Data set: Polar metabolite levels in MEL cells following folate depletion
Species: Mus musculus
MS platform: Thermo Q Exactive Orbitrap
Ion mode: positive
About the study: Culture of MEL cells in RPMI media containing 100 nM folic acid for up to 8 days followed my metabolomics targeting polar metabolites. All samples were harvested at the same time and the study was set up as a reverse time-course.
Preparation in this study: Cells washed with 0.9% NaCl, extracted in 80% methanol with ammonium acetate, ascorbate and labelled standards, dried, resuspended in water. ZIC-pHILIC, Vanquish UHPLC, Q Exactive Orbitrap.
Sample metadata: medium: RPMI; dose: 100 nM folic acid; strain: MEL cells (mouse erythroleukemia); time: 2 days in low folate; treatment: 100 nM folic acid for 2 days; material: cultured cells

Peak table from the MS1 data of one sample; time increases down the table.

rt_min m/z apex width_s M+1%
10.52 513.977 1.2e5 15 32
10.52 493.108 9.1e4 12 10
10.52 234.077 9.0e4 18 -
10.52 442.185 8.0e4 13 -
10.52 166.046 7.9e4 21 -
10.52 209.077 7.4e4 44 -
10.52 708.255 7.2e4 21 -
10.52 813.964 7.1e4 12 -
10.56 249.045 8.0e5 12 -
10.56 137.046 4.9e5 14 -
10.56 190.107 3.8e5 206 -
10.56 371.036 3.2e5 10 10
10.56 187.071 2.4e5 14 -
10.56 235.092 2.3e5 28 -
10.56 297.084 2.3e5 13 4
10.56 258.662 2.1e5 23 52
10.56 210.061 1.8e5 39 -
10.56 307.161 1.8e5 14 -
10.56 245.038 1.7e5 12 -
10.56 204.134 1.5e5 12 -
10.56 231.026 1.4e5 18 -
10.56 289.162 1.4e5 9 -
10.56 346.047 1.3e5 14 -
10.56 475.215 1.3e5 9 13
10.56 89.107 1.2e5 21 -
10.56 263.013 1.0e5 9 -
10.56 262.151 9.7e4 10 -
10.56 298.079 8.8e4 12 -
10.56 234.144 8.4e4 9 -
10.56 730.236 8.3e4 12 -
10.56 271.027 7.5e4 7 -
10.56 245.233 7.4e4 12 -
10.56 230.139 7.0e4 39 -
10.56 251.041 7.0e4 9 -
10.56 155.107 6.8e4 53 -
10.56 303.177 6.8e4 9 -
10.56 128.071 6.3e4 25 -
10.56 236.998 6.2e4 9 -
10.56 232.043 6.0e4 9 -
10.58 256.030 6.8e4 12 -
10.60 409.112 4.0e5 17 14
10.60 232.140 3.5e5 12 -
10.60 142.026 1.7e5 14 -
10.60 208.044 1.5e5 14 -
10.60 261.155 1.2e5 9 -
10.60 255.008 1.1e5 14 -
10.60 235.056 1.1e5 18 -
10.60 188.176 7.8e4 12 -
10.60 233.027 6.5e4 9 -
10.60 251.034 6.1e4 14 -
10.63 276.155 7.7e4 9 -
10.67 338.076 4.5e5 9 7
10.67 237.108 4.2e5 51 -
10.67 186.062 2.9e5 16 -
10.67 442.085 2.2e5 23 -
10.67 213.016 1.8e5 16 -
10.67 253.008 1.7e5 13 -
10.67 268.103 1.5e5 20 -
10.67 248.053 1.4e5 18 -
10.67 141.041 1.1e5 12 -
10.67 461.199 8.9e4 10 -
10.67 285.200 8.4e4 44 -
10.67 286.117 7.3e4 39 -
10.67 336.056 7.2e4 12 -
10.67 329.156 6.3e4 13 -
10.67 359.121 5.9e4 7 -
10.69 270.064 4.2e5 10 11
10.71 221.077 7.3e5 14 7
10.71 617.822 1.8e5 25 -
10.71 706.082 1.6e5 39 -
10.71 706.368 1.6e5 12 -
10.71 521.992 7.3e4 13 -
10.71 319.161 6.7e4 12 -
10.71 185.165 6.1e4 30 -
10.73 276.084 8.3e4 12 -
10.75 145.050 2.7e5 14 -
10.75 386.096 2.5e5 13 -
10.75 142.948 2.5e5 21 -
10.75 484.096 2.2e5 12 -
10.75 253.103 1.8e5 18 -
10.75 482.997 1.0e5 12 -
10.75 212.032 9.5e4 12 -
10.75 179.991 8.8e4 18 -
10.75 222.097 8.5e4 37 -
10.75 136.931 7.0e4 32 -
10.77 504.965 1.9e5 15 29
10.77 357.934 6.2e4 13 -
10.77 430.862 6.0e4 12 -
10.79 283.019 5.5e5 20 8
10.79 203.007 5.0e5 21 12
10.79 306.095 3.6e5 16 10
10.79 176.961 2.9e5 18 -
10.79 248.087 2.7e5 14 -
10.79 500.023 2.1e5 14 8
10.79 218.984 2.1e5 32 -
10.79 177.958 1.6e5 34 -
10.79 414.884 1.0e5 12 -
10.79 184.082 9.2e4 18 -
10.79 161.980 8.2e4 30 -
10.79 196.082 6.9e4 14 -
